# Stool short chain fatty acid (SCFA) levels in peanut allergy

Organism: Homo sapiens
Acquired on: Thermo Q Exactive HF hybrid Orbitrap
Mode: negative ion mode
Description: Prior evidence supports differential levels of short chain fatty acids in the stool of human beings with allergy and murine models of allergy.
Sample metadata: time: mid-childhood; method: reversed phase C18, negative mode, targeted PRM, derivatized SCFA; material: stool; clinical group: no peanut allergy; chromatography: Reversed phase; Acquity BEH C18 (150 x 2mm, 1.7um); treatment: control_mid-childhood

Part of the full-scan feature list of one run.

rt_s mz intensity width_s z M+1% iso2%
241 158.0716 4.6e4 3 - - -
241 229.0253 3.7e4 3 - - -
241 189.0301 3.2e4 7 - - -
241 158.0465 3.1e4 4 - - -
241 185.0829 3.0e4 2 - - -
241 163.0142 1.5e4 3 - - -
241 221.1041 1.5e4 3 - - -
241 194.0929 1.4e4 4 - - -
241 188.9488 4.3e4 2 - - -
241 157.0861 2.5e4 4 - - -
241 179.0343 2.4e4 4 - - -
241 165.0185 2.2e4 7 - - -
241 188.0824 1.7e4 4 - - -
241 191.0172 1.6e4 1 - - -
241 161.0552 1.2e4 4 - - -
242 179.0931 1.3e4 6 - - -
242 168.9052 1.6e4 3 - - -
242 156.0657 1.6e4 9 - - -
243 241.9105 1.2e4 10 - - -
244 205.9373 4.5e4 6 - - -
244 189.9234 1.3e4 2 - - -
244 271.8544 1.1e4 4 - - -
244 159.9810 1.5e4 4 - - -
244 306.8459 1.0e4 3 - - -
244 276.0738 1.1e4 3 - - -
244 246.8476 9.2e3 2 - - -
244 196.9714 1.5e4 3 - - -
244 153.9323 1.3e4 8 - - -
244 155.0565 1.1e4 3 - - -
244 240.9551 9.7e3 2 - - -
245 316.9480 1.5e4 7 - - -
245 166.0137 1.4e4 9 - - -
245 269.8564 1.1e4 2 - - -
245 228.9633 1.3e4 2 - - -
245 320.8644 1.0e4 3 - - -
245 174.9141 9.9e3 1 - - -
245 294.9534 1.7e4 21 - - -
245 168.9053 1.3e4 2 - - -
245 184.0277 1.2e4 5 - - -
245 187.8882 1.1e4 3 - - -
246 292.1054 1.1e4 2 - - -
246 215.0669 1.4e4 1 - - -
246 198.8942 1.3e4 2 - - -
246 328.8295 1.2e4 2 - - -
246 162.9326 1.2e4 2 - - -
246 310.8643 2.9e4 9 - - -
246 328.9040 2.5e4 26 - - -
246 204.9361 1.4e4 9 - - -
246 227.9665 1.4e4 3 - - -
246 176.9514 1.0e4 2 - - -
246 196.9213 2.2e4 22 - - -
246 357.8387 1.1e4 8 - - -
247 190.9748 3.0e4 4 - - -
247 406.8467 2.1e4 9 - - -
247 184.8947 1.5e4 13 - - -
247 213.0626 1.4e4 2 - - -
247 309.8797 1.3e4 6 - - -
247 240.0625 1.3e4 5 - - -
247 150.9335 1.3e4 2 - - -
247 233.9353 1.2e4 8 - - -
247 333.8951 1.1e4 3 - - -
247 274.9373 1.1e4 7 - - -
247 182.8994 3.8e4 22 - - -
247 198.8848 2.8e4 19 - - -
247 257.8567 1.1e4 1 - - -
248 156.9244 1.3e4 7 - - -
248 323.8727 1.0e4 2 - - -
248 358.8416 2.1e4 14 - - -
248 288.9367 1.6e4 26 - - -
248 222.0882 1.3e4 4 - - -
248 328.8308 1.3e4 3 - - -
248 201.0413 1.2e4 2 - - -
248 279.8613 1.2e4 2 - - -
248 307.8907 1.1e4 7 - - -
248 361.8727 1.0e4 1 - - -
248 324.8824 9.5e3 2 - - -
248 262.9118 4.2e4 21 - - -
248 250.8875 2.8e4 17 - - -
248 193.9316 1.4e4 8 - - -
248 225.9156 1.0e4 1 - - -
248 217.0137 9.8e3 1 - - -
248 340.8546 2.2e4 12 - - -
248 213.8872 1.7e4 17 - - -
248 267.9089 1.1e4 2 - - -
248 335.8913 1.1e4 3 - - -
249 348.8594 1.8e4 16 - - -
249 294.8307 1.4e4 3 - - -
249 241.0941 1.2e4 3 - - -
249 283.0686 1.1e4 2 - - -
249 287.0899 9.8e3 3 - - -
249 216.8532 2.3e4 16 - - -
249 280.8250 1.5e4 11 - - -
249 189.9234 1.5e4 6 - - -
249 215.0672 1.2e4 2 - - -
249 235.8616 8.9e3 1 - - -
249 159.8592 1.5e4 8 - - -
250 209.9350 2.0e4 18 - - -
250 216.9186 1.6e4 22 - - -
250 291.8838 1.6e4 17 - - -
250 343.9062 1.3e4 7 - - -
250 200.8803 1.2e4 8 - - -
250 291.8652 1.2e4 5 - - -
250 187.8730 4.4e4 14 - - -
250 189.8701 2.7e4 14 - - -
250 216.9091 1.8e4 24 - - -
250 331.9327 1.6e4 18 - - -
250 174.8865 3.6e4 19 - - -
250 265.8900 2.4e4 22 - - -
250 257.9137 2.1e4 19 - - -
250 311.8520 1.6e4 9 - - -
250 287.9063 9.9e3 3 - - -
251 195.9065 1.1e4 2 - - -
251 177.8441 2.8e4 20 - - -
251 277.8769 1.4e4 10 - - -
251 228.0988 1.1e4 3 - - -
251 309.8565 2.9e4 19 - - -
251 194.9268 2.5e4 26 - - -
251 219.8623 1.8e4 13 - - -
251 377.8441 1.4e4 6 - - -
251 161.8490 1.3e4 7 - - -
251 198.8943 1.2e4 6 - - -
251 279.0736 9.9e3 2 - - -
252 261.8511 3.8e4 19 - - -
252 322.8868 2.3e4 23 - - -
252 163.9405 2.2e4 24 - - -
252 153.9324 1.4e4 3 - - -
252 306.0846 1.3e4 6 - - -
252 176.8835 1.3e4 5 - - -
252 312.0952 1.3e4 4 - - -
252 162.9327 9.4e3 4 - - -
253 246.8864 3.0e4 20 - - -
253 179.8412 2.7e4 20 - - -
253 212.9827 1.2e4 7 - - -
253 361.8725 1.1e4 4 - - -
253 231.8536 1.6e4 11 - - -
253 222.0881 1.4e4 3 - - -
253 330.8993 1.3e4 12 - - -
253 247.9237 2.4e4 18 - - -
253 257.8566 1.5e4 7 - - -
253 159.9810 1.4e4 12 - - -
253 156.0293 1.4e4 3 - - -
254 203.8439 2.9e4 15 - - -
254 255.8666 2.3e4 17 - - -
254 324.8589 1.6e4 15 - - -
254 252.9163 1.5e4 12 - - -
254 170.9847 1.2e4 3 - - -
254 150.9335 1.1e4 2 - - -
254 244.8505 1.6e4 16 - - -
254 218.9631 1.5e4 12 - - -
254 161.0558 1.3e4 11 - - -
254 274.9372 1.3e4 2 - - -
254 172.9572 1.1e4 11 - - -
254 232.9264 1.0e4 2 - - -
254 243.8665 1.5e4 14 - - -
254 245.8636 1.5e4 15 - - -
254 246.8476 1.4e4 11 - - -
254 156.9244 1.1e4 5 - - -
254 264.8820 1.1e4 1 - - -
254 241.8919 4.4e4 22 - - -
254 265.8956 1.6e4 10 - - -
254 218.8535 1.1e4 3 - - -
254 269.8825 1.0e4 2 - - -
255 257.8637 2.1e4 19 - - -
255 236.8777 1.9e4 15 - - -
255 309.8798 1.2e4 2 - - -
255 253.9551 1.8e4 15 - - -
255 266.8826 1.4e4 5 - - -
255 211.8304 1.8e4 12 - - -
255 242.1047 1.1e4 2 - - -
256 208.8368 1.5e4 9 - - -
256 180.0601 1.3e4 3 - - -
256 158.8922 1.1e4 4 - - -
256 193.8150 3.6e4 17 - - -
256 252.9035 1.8e4 13 - - -
256 300.9023 1.2e4 2 - - -
256 183.0670 1.2e4 3 - - -
257 229.8740 1.6e4 19 - - -
257 173.0228 1.2e4 6 - - -
257 212.0937 1.2e4 3 - - -
257 332.1116 1.1e4 1 - - -
257 272.0791 1.1e4 3 - - -
257 287.9062 1.0e4 2 - - -
257 174.0415 1.4e4 2 - - -
257 291.8652 1.3e4 4 - - -
257 215.0935 1.1e4 4 - - -
257 268.1054 1.2e4 4 - - -
257 210.9401 1.4e4 5 - - -
257 161.0558 1.3e4 2 - - -
257 172.0356 1.2e4 2 - - -
258 212.9827 1.3e4 2 - - -
258 238.0832 1.3e4 4 - - -
258 273.9185 1.2e4 3 - - -
258 151.9405 1.2e4 4 - - -
258 250.0582 1.2e4 3 - - -
258 202.9285 1.1e4 6 - - -
258 163.0254 1.4e4 4 - - -
258 284.1002 1.1e4 2 - - -
259 273.8774 1.5e4 10 - - -
259 198.8079 1.5e4 13 - - -
259 252.9164 1.4e4 3 - - -
